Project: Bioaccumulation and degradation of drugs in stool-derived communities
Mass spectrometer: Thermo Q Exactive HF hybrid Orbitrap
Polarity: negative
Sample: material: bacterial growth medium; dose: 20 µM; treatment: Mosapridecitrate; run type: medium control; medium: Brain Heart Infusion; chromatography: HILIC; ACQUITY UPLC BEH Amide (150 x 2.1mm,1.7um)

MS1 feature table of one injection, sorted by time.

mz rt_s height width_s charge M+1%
317.172 35 3.1e5 5 - -
245.094 35 2.1e5 3 - -
289.156 35 2.0e5 7 - -
278.103 35 1.7e5 6 - -
229.127 35 1.4e5 3 - -
271.109 35 1.4e5 7 - -
197.045 35 7.8e5 7 - -
143.051 35 2.5e5 3 - -
199.978 35 2.3e5 3 - -
257.984 35 2.0e5 3 - -
249.153 35 1.9e5 5 - -
184.043 35 1.9e5 5 - -
239.112 35 1.9e5 5 - -
275.039 35 1.8e5 4 - -
71.049 35 1.5e5 3 - -
187.108 35 1.5e5 8 - -
229.033 36 9.3e5 3 - -
159.066 36 6.3e5 4 - -
199.072 36 2.7e5 3 - -
333.028 36 2.7e5 3 - -
108.045 36 2.4e5 7 - -
377.018 36 2.2e5 2 - -
227.092 36 2.0e5 3 - -
301.091 36 1.9e5 2 - -
341.111 36 1.7e5 3 - -
197.022 36 1.6e5 3 - -
233.049 36 1.4e5 4 - -
305.114 36 1.5e6 6 1 18
186.023 36 1.3e6 5 1 8
142.032 36 1.2e6 5 - -
260.970 36 1.0e6 3 - -
255.129 36 9.4e5 5 - -
323.099 36 7.7e5 2 - -
257.114 36 7.5e5 5 1 16
117.079 36 7.4e5 4 - -
279.108 36 3.9e5 3 - -
244.029 36 3.3e5 4 - -
207.051 36 3.1e5 4 - -
117.060 36 2.9e5 3 - -
345.081 36 2.5e5 2 - -
147.044 36 2.4e5 5 - -
334.151 36 2.3e5 3 - -
421.162 36 2.2e5 2 - -
274.093 36 2.2e5 6 - -
168.066 36 2.2e5 13 - -
301.974 36 2.2e5 3 - -
250.942 36 2.1e5 2 - -
209.082 36 1.6e5 8 - -
297.082 36 1.5e5 2 - -
245.007 36 1.5e5 2 - -
290.161 36 1.5e5 3 - -
217.072 36 1.3e5 5 - -
286.141 36 1.3e5 7 - -
220.098 36 7.9e5 6 1 13
295.086 36 4.2e5 3 - -
202.072 36 3.5e5 5 - -
283.166 36 2.5e5 8 - -
451.293 36 2.5e5 6 - -
123.019 36 2.5e5 3 - -
224.056 36 1.9e5 6 - -
216.124 36 1.8e5 9 - -
175.097 36 1.8e5 4 - -
140.071 36 1.4e5 11 - -
326.209 36 1.3e5 5 - -
228.033 37 5.6e5 7 - -
202.964 37 5.4e5 2 - -
303.156 37 5.2e5 5 - -
171.027 37 3.7e5 2 - -
198.077 37 3.4e5 6 - -
128.071 37 2.9e5 7 - -
212.038 37 2.8e5 5 - -
245.096 37 2.4e5 5 - -
241.029 37 2.3e5 5 - -
180.030 37 2.1e5 9 - -
339.156 37 2.1e5 6 - -
182.082 37 1.3e5 12 - -
185.962 37 2.3e5 2 - -
184.007 37 1.8e5 9 - -
295.130 37 1.7e5 8 - -
264.019 37 1.6e5 8 - -
303.138 37 1.3e5 5 - -
257.151 38 1.3e6 7 1 13
180.981 38 4.7e5 8 - -
125.024 38 4.6e5 5 - -
206.997 38 3.9e5 4 - -
288.109 38 2.9e5 3 - -
240.085 38 2.4e5 4 - -
345.203 38 2.0e5 4 - -
318.028 38 1.9e5 4 - -
371.144 38 1.6e5 7 - -
274.986 38 1.4e5 4 - -
139.051 38 9.2e5 4 - -
257.076 38 2.8e5 3 - -
262.109 38 2.8e5 7 - -
78.985 38 2.7e5 6 - -
111.957 38 1.3e5 5 - -
189.858 39 1.3e6 7 - -
144.045 39 7.3e5 5 - -
178.965 39 3.3e5 3 - -
349.137 39 2.5e5 4 - -
191.855 39 2.3e5 7 - -
286.091 39 2.2e5 4 - -
445.194 39 2.1e5 2 - -
320.146 39 1.4e6 4 - -
334.162 39 5.1e5 4 - -
263.850 39 3.2e5 5 - -
235.093 39 2.6e5 3 - -
352.009 39 2.6e5 3 - -
139.039 39 1.8e5 6 - -
364.173 39 1.7e5 4 - -
143.864 39 1.4e5 6 - -
207.918 40 5.3e5 5 - -
366.152 40 3.9e5 6 - -
186.897 40 3.0e5 5 - -
204.070 40 2.6e5 7 - -
129.975 40 1.8e5 5 - -
334.126 40 1.5e5 5 - -
308.967 40 1.4e5 3 - -
195.906 40 1.5e6 5 - -
131.034 40 1.1e6 3 - -
145.050 40 9.8e5 3 - -
168.886 40 9.5e5 6 - -
290.869 40 6.5e5 4 - -
212.884 40 5.8e5 6 - -
243.898 40 5.4e5 5 - -
195.935 40 5.3e5 5 - -
224.909 40 5.0e5 6 - -
306.131 40 4.0e5 7 - -
103.919 40 2.9e5 5 - -
162.939 40 2.5e5 5 - -
245.895 40 2.5e5 5 - -
141.867 40 2.3e5 7 - -
141.055 40 2.2e5 3 - -
404.105 40 1.7e5 7 - -
257.819 40 1.6e5 8 - -
185.865 40 1.6e5 7 - -
140.017 40 1.4e5 7 - -
197.808 40 1.3e5 6 - -
114.055 41 9.2e5 9 - -
264.088 41 5.6e5 5 1 17
240.902 41 2.2e5 5 - -
213.916 41 2.2e5 5 - -
292.896 41 1.9e5 4 - -
351.918 41 1.9e5 5 - -
95.934 41 1.4e5 5 - -
248.922 41 9.3e5 6 - -
149.027 41 8.8e5 7 - -
102.985 41 5.6e5 4 - -
195.953 41 2.9e5 5 - -
122.893 41 2.9e5 6 - -
121.076 41 2.7e5 3 - -
163.928 41 1.8e5 5 - -
112.971 41 1.7e5 8 - -
431.215 41 1.4e5 6 - -
60.474 41 1.3e5 5 - -
124.040 42 1.2e6 6 1 6
239.904 42 1.0e6 5 - -
337.993 42 4.4e5 4 - -
293.097 42 2.0e5 6 - -
231.943 42 1.6e5 5 - -
272.075 42 1.4e5 3 - -
60.475 42 1.4e5 4 - -
239.067 42 1.3e6 3 1 11
232.028 42 3.9e5 6 - -
272.093 42 3.1e5 11 - -
349.116 42 2.9e5 4 - -
388.136 42 2.5e5 5 - -
255.822 42 1.7e5 7 - -
278.068 42 1.5e5 6 - -
482.226 42 1.5e5 3 - -
368.147 42 1.4e5 6 - -
197.093 42 1.4e5 8 - -
226.070 42 1.3e5 6 - -
375.189 42 7.0e5 7 1 20
320.110 42 4.0e5 6 - -
221.078 42 3.8e5 4 - -
153.019 42 3.6e5 3 - -
170.884 42 2.7e5 6 - -
243.060 42 2.0e5 5 - -
149.912 42 1.5e5 4 - -
253.047 42 1.5e5 4 - -
316.102 42 1.4e5 6 - -
419.215 42 1.3e5 5 - -
214.823 42 1.3e5 6 - -
265.104 43 9.8e5 4 - -
175.061 43 7.1e5 5 - -
190.050 43 6.3e5 8 - -
168.041 43 5.0e5 2 - -
411.131 43 3.3e5 6 1 27
255.062 43 2.3e5 5 - -
343.126 43 1.9e5 3 - -
385.993 43 1.7e5 5 - -
362.157 43 1.7e5 5 - -
103.020 43 1.6e5 5 - -
128.017 43 7.8e5 5 - -
269.078 43 3.6e5 4 - -
405.199 43 2.7e5 4 - -
171.946 43 2.5e5 2 - -
126.055 43 2.4e5 6 - -
102.055 43 2.1e5 3 - -
179.001 43 1.9e5 9 - -
349.902 43 1.8e5 2 - -
360.141 43 1.8e5 4 - -
306.094 43 1.7e5 5 - -
417.199 43 1.6e5 6 - -
100.076 43 1.5e5 2 - -
448.184 43 1.4e5 3 - -
174.001 43 1.3e5 2 - -
188.949 44 1.0e6 3 - -
157.011 44 5.1e5 3 - -
292.115 44 4.8e5 3 - -
186.045 44 3.5e5 3 - -
209.004 44 3.5e5 17 - -
112.040 44 2.9e5 3 - -
290.009 44 2.4e5 4 - -
352.118 44 2.3e5 4 - -
256.065 44 2.2e5 5 - -
144.959 44 2.1e5 3 - -
232.975 44 1.9e5 2 - -
280.130 44 1.8e5 5 - -
394.141 44 1.8e5 4 - -
364.137 44 1.8e5 6 - -
299.088 44 1.6e5 4 - -
590.247 44 1.6e5 3 - -
103.059 44 1.5e5 3 - -
111.008 44 1.4e5 4 - -
257.005 44 1.3e5 19 - -
218.013 44 1.0e6 3 1 13
209.066 44 4.1e5 3 - -
286.120 44 3.0e5 5 - -
320.074 44 3.0e5 4 - -
227.140 44 2.4e5 11 - -
289.141 44 2.2e5 4 - -
254.013 44 1.8e5 3 - -
385.188 44 1.6e5 7 - -
242.093 44 1.6e5 7 - -
368.219 44 1.5e5 11 - -
322.883 44 1.4e5 2 - -
94.994 44 1.1e6 3 - -
216.056 44 5.8e5 3 - -
125.035 44 5.0e5 4 - -
332.125 44 3.4e5 5 - -
190.017 44 3.0e5 3 - -
83.013 44 1.3e5 4 - -
119.034 45 1.4e6 4 - -
71.013 45 6.0e5 4 - -
175.097 45 4.9e5 3 - -
527.252 45 4.6e5 5 1 38
155.011 45 4.5e5 3 - -
184.097 45 3.9e5 4 - -
147.026 45 3.1e5 5 - -
268.060 45 2.7e5 4 - -
159.007 45 2.5e5 9 - -
249.098 45 2.3e5 3 - -
231.068 45 1.3e5 3 - -
250.072 45 8.0e5 4 1 13
246.067 45 6.1e5 3 - -
303.125 45 4.3e5 3 - -
152.035 45 2.9e5 6 - -
342.172 45 2.6e5 3 - -
170.045 45 2.0e5 6 - -
317.078 45 1.6e5 3 - -
253.119 45 1.5e5 6 - -
99.008 45 1.4e5 13 - -
243.099 46 3.8e5 10 - -
386.198 46 2.2e5 3 - -
277.184 46 2.1e5 7 - -
289.121 46 1.4e5 11 - -
250.108 46 8.2e5 4 1 21
245.093 46 5.5e5 4 1 21
290.034 46 4.0e5 5 - -
291.200 46 1.9e5 8 - -
297.145 46 1.6e5 5 - -
434.197 46 1.5e5 4 - -
171.007 46 1.3e5 10 - -
87.044 47 1.0e6 2 - -
411.103 47 4.0e5 3 - -
216.930 47 3.6e5 2 - -
91.054 47 2.1e5 7 - -
230.960 47 2.0e5 2 - -
145.031 47 1.8e5 4 - -
241.041 47 1.4e5 5 - -
228.088 47 1.4e5 12 - -
249.019 47 1.4e5 7 - -
174.077 47 1.5e6 3 1 7
253.002 47 1.3e6 3 1 9
208.061 47 4.1e5 6 - -
358.168 47 2.6e5 3 - -
173.056 47 2.3e5 2 - -
229.009 47 1.6e5 5 - -
315.156 47 1.3e5 9 - -
221.012 47 1.3e5 5 - -
184.079 47 2.2e5 5 - -
439.257 47 1.5e5 8 - -
329.013 48 6.1e5 6 - -
324.010 48 3.8e5 4 - -
233.013 48 3.8e5 5 - -
317.125 48 3.2e5 2 - -
237.041 48 3.0e5 5 - -
246.078 48 2.9e5 7 - -
496.283 48 2.9e5 5 - -
441.168 48 2.8e5 4 - -
303.084 48 2.5e5 7 - -
214.072 48 1.9e5 7 - -
363.145 48 1.6e5 3 - -
181.069 48 1.5e5 15 - -
299.161 48 1.5e5 9 - -
343.924 48 1.4e5 5 - -
309.102 48 1.4e6 3 1 14
84.950 48 1.0e6 5 - -
376.157 48 9.9e5 3 1 19
389.154 48 9.3e5 4 1 18
232.119 48 7.3e5 2 - -
251.070 48 7.2e5 5 - -
255.135 48 7.1e5 6 1 13
153.041 48 6.4e5 4 - -
201.088 48 5.8e5 5 - -
362.141 48 4.0e5 3 - -
467.097 48 3.8e5 3 - -
197.056 48 3.7e5 3 - -
156.030 48 3.7e5 3 - -
366.166 48 3.6e5 3 - -
269.114 48 2.7e5 11 - -
420.182 48 2.5e5 4 - -
297.075 48 2.5e5 5 - -
370.016 48 2.5e5 4 - -
157.050 48 2.4e5 2 - -
221.056 48 2.2e5 4 - -
229.083 48 2.1e5 6 - -
274.093 48 2.1e5 10 - -
439.224 48 2.0e5 2 - -
354.081 48 1.8e5 4 - -
293.055 48 1.7e5 6 - -
453.272 48 1.4e5 9 - -
301.141 49 9.8e5 5 1 16
219.059 49 6.5e5 4 - -
257.067 49 3.9e5 9 - -
509.209 49 3.4e5 3 - -
283.007 49 2.9e5 5 - -
266.115 49 2.8e5 3 - -
195.077 49 2.5e5 3 - -
133.050 49 2.0e5 14 - -
345.135 49 1.9e5 5 - -
315.922 49 1.9e5 6 - -
193.053 49 1.8e5 4 - -
491.251 49 1.8e5 5 - -
182.388 49 1.8e5 4 - -
272.114 49 1.8e5 4 - -
372.182 49 1.8e5 4 - -
311.125 49 1.7e5 2 - -
181.061 49 1.4e5 3 - -
222.937 49 1.4e5 4 - -
295.109 49 6.7e5 3 - -
328.157 49 5.0e5 3 - -
227.089 49 3.0e5 3 - -
169.017 49 2.9e5 5 - -
127.000 49 2.9e5 10 - -
290.107 49 2.6e5 4 - -
343.207 49 2.3e5 5 - -
132.867 49 2.3e5 9 - -
394.198 49 2.3e5 3 - -
281.115 49 2.0e5 4 - -
94.029 49 1.9e5 5 - -
240.088 49 1.7e5 7 - -
237.979 49 1.4e5 4 - -
151.006 49 1.1e6 4 - -
374.144 49 1.0e6 4 1 19
480.172 49 9.8e5 3 1 30
243.135 49 8.7e5 4 - -
331.156 49 7.4e5 2 1 23
357.167 49 5.2e5 6 - -
194.045 49 5.1e5 5 - -
248.060 49 4.3e5 5 - -
232.028 49 3.7e5 2 - -
257.078 49 3.7e5 4 - -
142.050 49 3.6e5 12 - -
138.055 49 3.6e5 14 - -
102.019 49 3.2e5 5 - -
269.151 49 2.6e5 7 - -
427.225 49 2.5e5 2 - -
218.997 49 2.5e5 3 - -
154.050 49 2.5e5 4 - -
171.029 49 2.4e5 4 - -
413.209 49 2.3e5 3 - -
152.071 49 2.3e5 5 - -
179.038 49 2.2e5 4 - -
260.078 49 2.1e5 5 - -
179.034 49 1.9e5 4 - -
212.093 49 1.8e5 6 - -
323.014 49 1.7e5 33 - -
260.114 49 1.6e5 4 - -
267.010 49 1.6e5 11 - -
72.774 49 1.6e5 3 - -
415.168 49 1.6e5 4 - -
265.096 49 1.6e5 4 - -
154.998 49 1.5e5 8 - -
154.087 49 1.4e5 6 - -
242.067 49 1.3e5 2 - -
229.119 50 1.4e6 6 1 13
283.130 50 8.6e5 11 1 22
